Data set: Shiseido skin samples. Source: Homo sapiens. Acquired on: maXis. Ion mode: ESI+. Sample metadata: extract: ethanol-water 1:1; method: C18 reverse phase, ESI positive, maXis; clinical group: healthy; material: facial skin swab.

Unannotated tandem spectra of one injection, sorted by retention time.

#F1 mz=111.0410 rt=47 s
m/z 79.071, 90 / 87.008, 999 / 88.023, 843 / 99.011, 876 / 100.027, 802 / 111.044, 655.

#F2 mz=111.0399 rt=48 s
m/z 96.008, 999 / 99.009, 733.

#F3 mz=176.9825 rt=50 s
m/z 108.048, 101 / 116.981, 696 / 141.959, 466 / 142.991, 857 / 158.955, 324 / 158.972, 999.

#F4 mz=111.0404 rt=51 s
m/z 88.024, 612 / 89.509, 360 / 90.525, 497 / 97.523, 170 / 97.564, 191 / 99.017, 242 / 99.469, 54 / 99.531, 999 / 107.520, 430 / 108.536, 360.

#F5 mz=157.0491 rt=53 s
m/z 97.100, 68 / 125.103, 34 / 131.966, 51 / 133.979, 637 / 139.111, 212 / 141.048, 274 / 142.891, 110 / 143.095, 68 / 157.048, 999.

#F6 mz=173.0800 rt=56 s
m/z 106.963, 221 / 122.017, 107 / 127.068, 41 / 132.005, 117 / 132.045, 155 / 173.080, 999.

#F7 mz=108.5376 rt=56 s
m/z 87.004, 999 / 95.010, 432 / 95.999, 489.

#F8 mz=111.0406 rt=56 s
m/z 79.018, 222 / 81.519, 198 / 88.022, 170 / 90.527, 999 / 97.030, 293 / 107.518, 200.

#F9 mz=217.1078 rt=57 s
m/z 217.105, 999.

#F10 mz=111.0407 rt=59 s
m/z 74.965, 739 / 82.026, 999 / 96.002, 951 / 100.026, 970 / 100.133, 269.

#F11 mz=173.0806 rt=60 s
m/z 97.957, 179 / 133.986, 135 / 146.951, 121 / 156.974, 266 / 170.968, 109 / 173.077, 999.

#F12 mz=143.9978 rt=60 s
m/z 84.963, 915 / 103.970, 172 / 114.024, 380 / 117.014, 373 / 120.982, 306 / 122.020, 492 / 125.964, 310 / 138.994, 503 / 143.994, 999.

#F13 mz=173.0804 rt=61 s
m/z 120.982, 151 / 132.008, 140 / 146.956, 165 / 150.015, 119 / 173.079, 999.

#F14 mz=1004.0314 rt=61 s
m/z 82.068, 136 / 157.080, 103 / 173.082, 68 / 175.035, 120 / 675.921, 76 / 677.957, 61 / 678.169, 70 / 703.645, 40 / 724.696, 40 / 758.700, 67 / 789.299, 77 / 803.809, 86 / 826.201, 67 / 841.043, 35 / 921.990, 50 / 943.992, 999 / 944.282, 67 / 945.011, 134 / 945.042, 146 / 945.124, 95.

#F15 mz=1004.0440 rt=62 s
m/z 428.921, 107 / 523.240, 78 / 547.519, 127 / 722.612, 112 / 751.970, 40 / 789.986, 91 / 842.576, 120 / 857.634, 53 / 882.053, 75 / 943.999, 999 / 944.984, 150 / 945.022, 148.

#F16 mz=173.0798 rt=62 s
m/z 106.966, 210 / 109.101, 110 / 124.975, 182 / 142.987, 185 / 159.970, 123 / 173.078, 999.

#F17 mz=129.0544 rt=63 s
m/z 128.053, 128 / 129.053, 999 / 129.088, 227.

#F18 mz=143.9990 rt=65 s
m/z 84.960, 999 / 88.953, 518 / 99.007, 433 / 99.079, 305 / 102.969, 251 / 110.975, 454 / 124.995, 80 / 127.002, 438 / 133.975, 823 / 138.993, 801.

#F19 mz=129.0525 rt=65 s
m/z 91.057, 448 / 129.052, 999.

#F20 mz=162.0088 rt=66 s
m/z 124.978, 314 / 125.989, 338 / 143.994, 442 / 157.025, 210 / 162.009, 999.

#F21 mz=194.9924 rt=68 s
m/z 89.067, 210 / 135.046, 191 / 158.974, 254 / 166.981, 271 / 176.984, 738 / 178.982, 193 / 179.085, 181 / 194.994, 999.

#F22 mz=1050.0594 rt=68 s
m/z 129.052, 999 / 129.082, 140 / 130.061, 264 / 130.156, 49 / 246.999, 60 / 439.759, 87 / 813.658, 49 / 886.579, 58 / 891.141, 83 / 914.592, 43 / 922.015, 48 / 922.056, 56 / 943.727, 53 / 1005.953, 75 / 1006.005, 120 / 1006.999, 103.

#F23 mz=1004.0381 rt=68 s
m/z 157.085, 93 / 223.093, 64 / 271.145, 34 / 305.226, 71 / 431.771, 68 / 514.284, 151 / 567.736, 78 / 653.784, 67 / 762.735, 81 / 787.130, 52 / 791.183, 110 / 903.047, 97 / 912.545, 55 / 922.030, 133 / 923.025, 106 / 943.998, 999 / 944.999, 76 / 945.983, 55 / 961.508, 56.

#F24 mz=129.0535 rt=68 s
m/z 128.065, 94 / 128.954, 44 / 129.054, 999.

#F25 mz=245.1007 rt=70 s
m/z 154.999, 330 / 208.148, 255 / 213.916, 236 / 230.927, 166 / 232.049, 80 / 245.098, 999.

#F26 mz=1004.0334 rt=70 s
m/z 86.097, 32 / 418.357, 117 / 545.936, 52 / 635.650, 103 / 668.729, 73 / 774.692, 37 / 881.973, 65 / 902.001, 35 / 911.938, 31 / 943.991, 999 / 944.982, 220 / 945.034, 105.

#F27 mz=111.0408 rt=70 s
m/z 78.000, 346 / 87.002, 285 / 88.024, 999 / 91.031, 442 / 96.010, 378 / 97.028, 542 / 100.035, 325.

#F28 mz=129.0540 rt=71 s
m/z 128.021, 241 / 128.042, 439 / 128.071, 65 / 129.053, 999 / 129.095, 489.

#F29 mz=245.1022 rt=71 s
m/z 218.042, 107 / 245.102, 999.

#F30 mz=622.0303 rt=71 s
m/z 205.978, 95 / 246.928, 88 / 247.932, 162 / 267.941, 71 / 269.935, 81 / 290.979, 101 / 352.962, 66 / 373.958, 89 / 394.965, 81 / 461.827, 96 / 464.888, 119 / 470.812, 143 / 472.426, 61 / 477.991, 82 / 494.036, 77 / 519.995, 67 / 535.370, 99 / 540.008, 71 / 556.805, 81 / 564.851, 113 / 579.463, 77 / 622.026, 999.
